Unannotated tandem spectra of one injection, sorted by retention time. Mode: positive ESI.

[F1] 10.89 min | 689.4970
195.065 : 4
211.145 : 3
239.058 : 6
241.066 : 8
241.137 : 3
311.235 : 3
449.249 : 3
465.244 : 7
479.393 : 3
534.382 : 3
562.762 : 4
575.497 : 12
576.494 : 7
577.368 : 32
577.529 : 3
578.371 : 10
687.991 : 3
689.498 : 100

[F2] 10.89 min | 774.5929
219.173 : 35
239.091 : 23
249.073 : 34
267.084 : 43
268.081 : 17
285.098 : 65
293.185 : 28
453.298 : 19
497.328 : 28
511.355 : 100
512.355 : 90
553.419 : 19
555.406 : 27
556.422 : 21
575.502 : 42
576.498 : 21
664.435 : 21
774.594 : 97

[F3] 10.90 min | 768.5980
210.075 : 36
256.081 : 15
265.072 : 26
278.141 : 38
294.131 : 43
304.119 : 17
322.126 : 15
322.196 : 17
323.140 : 17
350.191 : 42
368.209 : 35
424.270 : 85
425.273 : 28
443.287 : 17
480.332 : 100
481.338 : 43
526.417 : 18
554.402 : 24

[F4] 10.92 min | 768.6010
228.085 : 17
232.135 : 21
278.138 : 72
279.139 : 31
294.135 : 42
304.117 : 38
322.130 : 67
323.131 : 17
334.208 : 16
350.195 : 22
351.201 : 18
368.210 : 25
391.282 : 37
424.272 : 100
425.270 : 25
480.334 : 71
481.329 : 17
554.397 : 19

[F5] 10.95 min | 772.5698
184.072 : 4
221.090 : 4
265.209 : 3
278.139 : 8
279.136 : 6
335.223 : 23
336.224 : 5
350.199 : 3
391.283 : 22
392.288 : 6
424.271 : 7
425.270 : 5
519.364 : 8
520.363 : 4
575.523 : 5
576.418 : 5
770.607 : 4
772.568 : 100

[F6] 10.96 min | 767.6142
184.074 : 31
232.136 : 20
250.144 : 21
263.237 : 16
276.123 : 34
276.268 : 34
277.270 : 18
278.140 : 100
279.142 : 22
290.140 : 28
294.131 : 16
294.277 : 16
304.118 : 25
312.152 : 16
322.132 : 93
340.143 : 16
424.274 : 47
575.512 : 15

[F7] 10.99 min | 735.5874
233.127 : 7
279.133 : 19
327.235 : 7
391.259 : 100
392.263 : 23
409.272 : 49
410.273 : 11
493.393 : 11
494.414 : 6
497.278 : 20
521.396 : 41
522.398 : 16
523.402 : 8
577.462 : 6
651.531 : 25
652.534 : 14
733.459 : 11
735.594 : 25

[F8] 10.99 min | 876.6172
317.185 : 5
329.149 : 5
362.159 : 8
376.198 : 5
380.173 : 7
394.220 : 7
504.349 : 5
524.377 : 5
545.390 : 5
580.414 : 5
636.480 : 6
765.672 : 5
812.587 : 5
816.596 : 8
872.623 : 9
873.635 : 21
874.632 : 20
876.617 : 100

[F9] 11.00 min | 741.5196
213.178 : 4
219.096 : 4
263.236 : 9
264.236 : 4
306.246 : 4
319.258 : 7
331.122 : 5
337.272 : 7
337.390 : 4
355.173 : 5
426.354 : 4
463.289 : 9
599.504 : 100
600.500 : 42
601.519 : 9
602.519 : 5
603.533 : 5
739.489 : 58

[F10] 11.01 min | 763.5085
184.073 : 41
278.126 : 14
290.135 : 25
300.965 : 13
334.122 : 17
439.226 : 17
480.329 : 15
596.056 : 16
599.504 : 48
600.510 : 23
601.519 : 16
621.483 : 100
622.491 : 68
705.493 : 23
719.458 : 58
720.467 : 24
759.567 : 38
761.555 : 26

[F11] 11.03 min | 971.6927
235.134 : 6
239.087 : 6
268.177 : 7
390.192 : 6
405.232 : 6
447.257 : 7
493.008 : 7
661.280 : 7
711.204 : 7
736.535 : 7
806.554 : 7
889.678 : 8
890.693 : 15
911.668 : 10
912.675 : 9
968.631 : 8
969.754 : 9
971.690 : 100

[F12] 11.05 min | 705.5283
223.069 : 11
267.998 : 10
326.966 : 11
350.164 : 13
407.254 : 10
409.261 : 10
409.313 : 19
453.222 : 10
505.029 : 12
561.483 : 36
562.484 : 14
563.524 : 10
591.382 : 11
639.491 : 26
640.489 : 21
646.524 : 12
703.504 : 17
705.530 : 100

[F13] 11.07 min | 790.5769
261.067 : 2
337.273 : 3
369.230 : 3
445.272 : 3
491.372 : 4
493.381 : 5
505.281 : 2
549.405 : 3
575.503 : 30
576.502 : 18
577.506 : 6
578.520 : 2
678.459 : 8
679.451 : 4
786.582 : 10
787.586 : 9
788.598 : 4
790.578 : 100

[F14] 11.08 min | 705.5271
298.212 : 16
306.235 : 11
311.297 : 11
339.281 : 13
356.066 : 10
359.377 : 13
397.347 : 10
546.410 : 10
561.482 : 34
562.495 : 47
563.510 : 15
579.359 : 19
636.542 : 11
639.490 : 35
645.511 : 19
703.506 : 45
703.595 : 16
705.521 : 100

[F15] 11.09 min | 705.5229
276.163 : 10
285.008 : 12
286.137 : 11
289.178 : 10
304.153 : 11
312.300 : 9
325.205 : 9
453.217 : 14
462.284 : 10
546.429 : 9
561.488 : 49
562.488 : 18
562.540 : 10
563.498 : 20
579.359 : 12
646.506 : 18
703.520 : 21
705.525 : 100

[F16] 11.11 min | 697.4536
197.114 : 16
222.977 : 19
248.167 : 22
253.066 : 18
279.201 : 22
325.192 : 17
334.226 : 17
354.275 : 18
406.313 : 16
415.374 : 22
480.385 : 16
537.030 : 16
575.512 : 55
597.481 : 39
600.498 : 18
639.497 : 100
640.488 : 40
641.491 : 19

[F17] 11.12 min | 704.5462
190.125 : 21
245.123 : 16
263.129 : 15
276.156 : 14
286.144 : 52
287.145 : 20
304.153 : 83
322.164 : 96
323.165 : 23
350.158 : 58
434.290 : 100
435.287 : 27
462.283 : 51
463.290 : 20
561.494 : 36
562.479 : 14
639.496 : 38
704.539 : 37

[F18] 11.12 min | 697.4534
218.113 : 10
235.071 : 6
267.124 : 8
284.292 : 5
320.124 : 5
325.189 : 5
376.236 : 7
417.247 : 6
426.322 : 6
519.369 : 6
533.366 : 5
575.515 : 8
576.504 : 9
612.503 : 5
639.497 : 100
640.500 : 46
641.508 : 12
694.436 : 6

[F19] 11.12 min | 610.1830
221.083 : 10
239.095 : 36
240.096 : 10
266.996 : 10
268.978 : 8
281.052 : 19
285.011 : 33
286.007 : 12
299.061 : 47
300.062 : 10
344.973 : 8
355.070 : 100
356.076 : 37
357.068 : 17
373.080 : 10
400.983 : 18
401.985 : 13
418.992 : 18

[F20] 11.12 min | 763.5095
225.041 : 40
281.059 : 35
299.062 : 100
300.062 : 54
301.063 : 77
302.062 : 32
341.023 : 25
356.067 : 31
357.066 : 24
359.026 : 44
360.026 : 60
361.029 : 44
415.042 : 32
416.034 : 30
417.038 : 61
431.086 : 33
621.480 : 29
639.494 : 34

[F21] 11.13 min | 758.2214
184.072 : 31
221.085 : 12
225.042 : 27
239.095 : 42
281.052 : 30
299.062 : 100
300.061 : 23
301.060 : 26
341.018 : 28
355.070 : 33
359.026 : 71
360.029 : 21
361.030 : 12
415.036 : 50
416.040 : 15
429.087 : 27
430.086 : 13
503.112 : 11

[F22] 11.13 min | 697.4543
207.184 : 6
218.124 : 6
233.190 : 6
253.067 : 13
263.233 : 6
292.209 : 5
297.207 : 9
298.273 : 9
323.187 : 6
381.261 : 6
408.322 : 8
519.371 : 6
575.503 : 15
598.480 : 6
639.500 : 100
640.506 : 37
641.531 : 14
674.272 : 7

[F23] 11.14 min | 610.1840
221.084 : 16
239.095 : 43
266.999 : 20
281.051 : 14
285.010 : 50
286.010 : 11
299.062 : 47
300.061 : 12
303.020 : 9
344.977 : 10
355.070 : 100
356.070 : 36
357.066 : 20
400.985 : 15
401.986 : 9
415.038 : 11
418.994 : 26
419.995 : 8

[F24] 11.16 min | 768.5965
184.071 : 24
272.986 : 15
330.150 : 11
350.200 : 14
368.215 : 21
424.275 : 13
442.281 : 14
480.334 : 64
481.331 : 17
555.412 : 18
603.530 : 13
639.496 : 20
640.490 : 11
643.511 : 12
724.501 : 13
745.431 : 11
765.541 : 100
766.541 : 44

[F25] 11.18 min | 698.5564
207.060 : 16
225.234 : 15
244.146 : 17
253.071 : 100
289.246 : 15
299.056 : 16
347.282 : 16
355.074 : 29
359.034 : 17
387.193 : 16
393.317 : 15
407.307 : 45
561.488 : 41
575.500 : 34
597.494 : 19
598.490 : 49
639.482 : 35
698.555 : 19

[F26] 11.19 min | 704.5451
190.121 : 15
245.118 : 28
276.158 : 13
286.144 : 66
287.147 : 11
304.154 : 59
305.158 : 11
322.164 : 100
323.169 : 15
350.159 : 86
351.162 : 13
416.279 : 11
434.290 : 70
435.295 : 15
462.285 : 72
463.292 : 18
546.412 : 12
592.419 : 12

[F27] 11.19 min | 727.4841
197.083 : 5
265.200 : 5
283.242 : 4
292.302 : 4
454.258 : 6
561.487 : 9
562.509 : 5
583.475 : 11
584.469 : 6
586.510 : 6
682.434 : 9
706.507 : 9
724.608 : 5
724.800 : 6
725.412 : 7
725.481 : 6
725.533 : 5
727.481 : 100

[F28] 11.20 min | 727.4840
263.205 : 8
319.229 : 11
365.159 : 6
431.234 : 7
464.296 : 7
482.313 : 7
502.762 : 9
561.489 : 8
562.489 : 11
583.469 : 21
584.477 : 6
584.901 : 6
585.494 : 7
617.427 : 8
682.454 : 8
692.410 : 7
707.525 : 11
727.485 : 100

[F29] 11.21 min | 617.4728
236.173 : 13
277.204 : 9
287.002 : 8
296.199 : 11
305.232 : 14
306.018 : 8
335.248 : 9
369.259 : 10
505.130 : 9
505.348 : 49
506.348 : 21
559.519 : 13
573.382 : 10
581.439 : 8
588.539 : 14
589.398 : 8
615.581 : 18
617.470 : 100

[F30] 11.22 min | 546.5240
206.188 : 100
207.190 : 15
234.223 : 79
234.781 : 7
235.221 : 17
252.230 : 8
319.185 : 4
356.317 : 5
413.269 : 7
427.418 : 7
461.927 : 4
491.376 : 7
499.347 : 7
509.364 : 6
528.497 : 6
529.478 : 5
544.459 : 4
546.526 : 9

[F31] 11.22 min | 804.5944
184.109 : 9
206.104 : 7
207.992 : 8
233.188 : 7
239.075 : 7
526.321 : 12
547.364 : 7
601.515 : 16
619.475 : 18
623.502 : 32
624.505 : 8
633.428 : 7
694.477 : 10
745.531 : 7
747.494 : 24
748.511 : 11
801.596 : 13
804.600 : 100

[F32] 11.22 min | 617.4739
189.162 : 10
213.141 : 9
234.159 : 6
235.168 : 14
281.171 : 9
282.174 : 18
313.207 : 8
332.287 : 9
346.966 : 15
411.362 : 15
505.360 : 12
507.379 : 8
533.345 : 10
559.466 : 6
560.170 : 12
581.455 : 9
615.557 : 21
617.476 : 100

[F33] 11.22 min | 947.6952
241.118 : 9
251.124 : 9
362.151 : 9
408.166 : 10
621.540 : 9
630.458 : 9
631.484 : 22
632.512 : 16
633.507 : 13
653.481 : 16
717.505 : 9
722.466 : 14
848.441 : 9
890.660 : 11
932.620 : 9
943.729 : 10
945.672 : 16
947.692 : 100

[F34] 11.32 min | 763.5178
184.078 : 29
221.123 : 24
551.341 : 29
552.337 : 23
569.178 : 21
608.261 : 22
609.405 : 31
621.503 : 22
648.281 : 19
663.304 : 28
663.457 : 23
664.320 : 100
665.324 : 28
696.317 : 30
760.549 : 59
761.058 : 51
761.559 : 46
763.529 : 25

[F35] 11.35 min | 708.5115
495.270 : 49
496.264 : 19
551.329 : 100
552.331 : 36
553.336 : 13
579.353 : 3
607.393 : 83
608.396 : 45
609.396 : 5
647.423 : 9
648.434 : 3
663.453 : 17
664.453 : 14
675.899 : 3
687.444 : 14
705.503 : 4
706.452 : 5
706.560 : 3

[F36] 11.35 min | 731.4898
197.094 : 7
551.332 : 19
607.395 : 24
647.422 : 20
648.421 : 9
663.448 : 9
665.317 : 6
686.439 : 60
687.443 : 100
688.443 : 22
691.427 : 6
691.911 : 10
692.414 : 13
692.918 : 6
705.375 : 7
720.378 : 9
727.478 : 11
728.481 : 9

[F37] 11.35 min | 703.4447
350.171 : 5
358.068 : 3
378.338 : 3
431.166 : 4
453.220 : 4
462.280 : 3
505.329 : 4
551.330 : 9
561.493 : 5
607.385 : 6
663.472 : 3
685.436 : 100
686.443 : 40
687.443 : 23
688.460 : 8
701.411 : 8

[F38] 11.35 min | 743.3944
463.274 : 6
495.265 : 6
496.280 : 4
551.318 : 7
551.360 : 5
552.336 : 4
599.499 : 4
607.386 : 10
663.452 : 4
685.436 : 100
686.439 : 42
687.443 : 8
741.525 : 4

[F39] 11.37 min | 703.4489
173.152 : 6
225.219 : 5
240.150 : 4
248.122 : 4
341.013 : 4
350.156 : 5
420.259 : 4
462.282 : 5
480.297 : 8
551.336 : 5
561.477 : 11
579.356 : 4
580.370 : 4
685.435 : 100
686.435 : 27
687.440 : 6
701.400 : 5
703.458 : 5

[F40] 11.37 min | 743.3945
267.182 : 3
463.274 : 4
495.273 : 6
496.263 : 3
599.506 : 11
600.509 : 5
601.519 : 5
685.437 : 100
686.439 : 41
687.437 : 8
724.817 : 3
741.505 : 27

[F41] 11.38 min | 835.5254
173.081 : 20
225.043 : 20
239.096 : 25
241.105 : 12
281.053 : 12
285.008 : 27
299.061 : 74
300.066 : 11
301.060 : 14
341.020 : 16
355.070 : 100
356.068 : 32
357.069 : 36
359.031 : 27
360.036 : 18
373.081 : 14
416.036 : 13
429.088 : 21

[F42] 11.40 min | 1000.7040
276.133 : 7
294.170 : 5
299.050 : 5
306.147 : 5
338.104 : 10
396.127 : 6
434.190 : 7
490.268 : 5
505.317 : 6
670.984 : 5
805.539 : 6
806.554 : 8
877.720 : 6
940.679 : 6
946.491 : 5
997.699 : 7
998.692 : 19
1000.709 : 100

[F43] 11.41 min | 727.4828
335.214 : 2
353.282 : 2
454.229 : 2
553.354 : 2
561.486 : 3
562.502 : 2
583.469 : 6
608.399 : 3
685.436 : 55
686.440 : 33
687.440 : 8
703.456 : 2
706.514 : 3
707.513 : 3
711.517 : 2
727.478 : 100

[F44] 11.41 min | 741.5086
176.151 : 3
264.243 : 3
265.247 : 2
269.246 : 2
325.308 : 2
418.999 : 2
447.291 : 2
461.207 : 4
484.301 : 2
544.864 : 2
575.506 : 3
594.381 : 4
599.507 : 15
600.510 : 11
685.428 : 7
738.594 : 3
739.585 : 3
741.507 : 100

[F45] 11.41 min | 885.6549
178.132 : 6
235.093 : 4
276.094 : 5
277.109 : 4
313.197 : 5
407.277 : 4
411.331 : 5
464.292 : 4
576.431 : 4
577.443 : 4
603.521 : 4
664.462 : 4
698.977 : 4
717.480 : 4
773.525 : 8
818.514 : 4
882.729 : 5
885.654 : 100

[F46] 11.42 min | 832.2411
225.042 : 17
239.096 : 38
281.052 : 13
285.009 : 9
299.060 : 43
300.063 : 10
301.060 : 6
341.020 : 10
344.979 : 7
355.070 : 100
356.070 : 29
357.067 : 18
359.027 : 23
360.031 : 9
415.035 : 19
417.033 : 7
418.995 : 10
429.086 : 12

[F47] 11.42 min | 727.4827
319.221 : 4
357.197 : 3
443.351 : 2
454.215 : 3
551.323 : 6
579.360 : 2
580.366 : 3
583.471 : 4
584.473 : 3
608.386 : 3
640.505 : 2
665.479 : 3
683.451 : 3
685.437 : 52
686.443 : 21
687.445 : 15
724.486 : 4
727.479 : 100

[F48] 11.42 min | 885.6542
218.107 : 4
226.132 : 5
238.818 : 6
268.072 : 5
429.098 : 5
431.102 : 6
475.148 : 4
519.343 : 6
521.353 : 4
573.405 : 6
590.488 : 5
607.256 : 4
657.970 : 4
708.461 : 4
715.563 : 5
827.613 : 7
881.661 : 4
885.658 : 100

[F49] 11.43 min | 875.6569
213.071 : 5
215.131 : 6
217.108 : 14
268.086 : 8
299.075 : 5
336.153 : 5
474.368 : 4
537.350 : 5
572.324 : 4
575.496 : 5
576.501 : 9
608.380 : 5
658.093 : 4
700.465 : 5
761.493 : 5
806.568 : 8
873.646 : 44
875.659 : 100

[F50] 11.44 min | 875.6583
208.111 : 5
221.083 : 4
267.087 : 3
268.089 : 4
295.092 : 5
305.146 : 3
305.985 : 6
315.033 : 4
315.092 : 5
341.170 : 4
438.233 : 4
443.347 : 4
492.401 : 4
749.625 : 3
761.551 : 4
763.577 : 4
873.634 : 17
875.659 : 100

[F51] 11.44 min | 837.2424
221.081 : 22
225.044 : 22
227.040 : 17
239.093 : 41
240.094 : 31
241.091 : 26
286.012 : 16
299.064 : 47
300.062 : 32
301.062 : 32
341.020 : 16
355.070 : 100
356.072 : 76
357.064 : 61
359.027 : 34
360.025 : 19
361.031 : 25
415.035 : 32

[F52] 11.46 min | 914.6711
177.089 : 6
181.138 : 6
311.114 : 7
357.068 : 7
369.122 : 6
402.188 : 7
409.164 : 7
429.094 : 6
531.361 : 7
601.429 : 6
710.671 : 6
746.455 : 6
752.524 : 7
781.558 : 6
855.626 : 6
911.203 : 8
912.647 : 17
914.670 : 100

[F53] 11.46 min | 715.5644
207.107 : 11
223.097 : 12
303.217 : 11
317.208 : 18
333.202 : 12
335.226 : 15
381.342 : 14
433.306 : 11
435.327 : 100
436.329 : 36
449.297 : 12
461.209 : 12
560.452 : 13
577.524 : 12
600.549 : 14
601.314 : 15
650.576 : 16
715.567 : 47

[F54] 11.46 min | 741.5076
200.152 : 1
259.237 : 1
264.242 : 1
265.251 : 1
269.219 : 1
306.273 : 1
355.222 : 2
389.251 : 1
463.282 : 17
464.284 : 4
597.473 : 2
599.496 : 4
600.499 : 1
603.524 : 1
615.496 : 1
725.570 : 1
739.047 : 1
741.508 : 100

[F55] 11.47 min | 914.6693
226.044 : 5
305.102 : 6
311.108 : 22
312.118 : 7
315.042 : 5
319.270 : 5
406.240 : 6
524.385 : 7
560.319 : 6
623.519 : 5
705.525 : 6
817.585 : 6
855.749 : 7
910.804 : 5
911.699 : 10
912.647 : 19
912.731 : 7
914.670 : 100

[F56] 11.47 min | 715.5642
223.098 : 22
249.923 : 10
253.992 : 14
267.003 : 12
282.278 : 11
334.658 : 10
381.337 : 13
395.318 : 11
409.313 : 11
417.014 : 14
433.295 : 10
435.324 : 100
436.329 : 34
437.332 : 16
552.700 : 14
686.474 : 13
713.542 : 21
715.571 : 42

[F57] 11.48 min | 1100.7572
216.923 : 6
235.113 : 5
432.200 : 5
433.202 : 6
450.225 : 9
451.214 : 7
466.218 : 7
581.338 : 5
743.599 : 9
758.483 : 5
919.549 : 9
922.759 : 6
980.079 : 7
987.742 : 5
1021.135 : 5
1024.148 : 7
1098.772 : 11
1100.763 : 100

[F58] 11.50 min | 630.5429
184.924 : 4
235.091 : 12
298.087 : 9
299.064 : 6
300.068 : 7
301.058 : 5
313.268 : 13
355.072 : 6
365.124 : 4
439.221 : 11
528.351 : 9
559.517 : 5
573.396 : 9
609.549 : 7
612.536 : 4
627.516 : 6
627.600 : 5
630.549 : 100

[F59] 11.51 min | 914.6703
167.071 : 3
256.158 : 3
293.103 : 3
309.097 : 6
311.112 : 8
327.103 : 3
345.160 : 3
358.079 : 3
423.230 : 2
446.211 : 3
447.208 : 2
677.410 : 2
802.520 : 3
803.540 : 4
858.613 : 2
912.661 : 25
912.820 : 2
914.670 : 100

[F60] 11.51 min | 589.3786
195.130 : 19
197.130 : 11
200.147 : 11
211.143 : 13
213.172 : 13
223.151 : 21
227.186 : 15
234.221 : 80
251.180 : 20
253.191 : 20
293.224 : 28
294.230 : 16
297.260 : 11
308.243 : 14
310.325 : 16
377.323 : 100
527.478 : 11
587.550 : 20

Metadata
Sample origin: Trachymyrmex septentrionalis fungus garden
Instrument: maXis
Extract: dichloromethane/methanol
Material: fungus garden
Method: C18 reversed phase, ESI, maXis Q-TOF
Project: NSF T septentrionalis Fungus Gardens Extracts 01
